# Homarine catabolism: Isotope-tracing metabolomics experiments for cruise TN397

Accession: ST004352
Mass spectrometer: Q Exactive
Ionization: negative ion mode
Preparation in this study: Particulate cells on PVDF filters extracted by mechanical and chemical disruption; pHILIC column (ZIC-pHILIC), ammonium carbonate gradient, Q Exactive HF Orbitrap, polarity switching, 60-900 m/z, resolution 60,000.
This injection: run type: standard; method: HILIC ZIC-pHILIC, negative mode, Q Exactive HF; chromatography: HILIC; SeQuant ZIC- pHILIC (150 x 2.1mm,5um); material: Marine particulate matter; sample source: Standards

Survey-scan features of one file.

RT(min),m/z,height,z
0.08,73.0158,9.1e6,-
0.08,94.9796,6.7e6,-
0.08,116.9276,2.2e6,-
0.08,74.0236,2.0e6,-
0.10,83.0240,7.4e6,1
0.10,109.0397,5.3e6,1
0.10,68.0130,4.6e6,-
0.10,65.0134,2.9e6,1
0.10,91.0291,2.8e6,1
0.10,122.0351,2.6e6,-
0.10,92.0244,2.1e6,-
0.10,136.0508,1.9e6,-
0.10,98.0237,1.9e6,-
0.10,95.0240,1.7e6,-
0.10,82.0287,1.7e6,-
0.10,66.0086,1.7e6,-
0.10,93.0084,1.7e6,-
0.10,107.0241,1.6e6,-
0.10,148.0509,1.6e6,-
0.10,134.0351,1.4e6,-
0.10,101.0234,1.4e6,1
0.10,90.0087,1.3e6,-
0.10,65.9974,1.2e6,-
0.10,111.0190,1.2e6,-
0.10,125.0347,1.1e6,-
0.10,97.0397,1.1e6,-
0.10,81.0447,1.1e6,-
0.10,110.0350,1.1e6,-
0.10,99.0190,1.1e6,-
0.10,121.0398,1.0e6,-
0.10,131.0355,9.1e5,-
0.10,75.0076,8.9e5,-
0.10,96.0081,8.6e5,-
0.10,69.0083,8.4e5,-
0.10,163.0620,8.0e5,-
0.10,137.0348,7.9e5,-
0.10,113.0347,7.8e5,-
0.10,88.0393,7.4e5,-
0.10,150.0666,6.5e5,-
0.10,94.0288,6.4e5,-
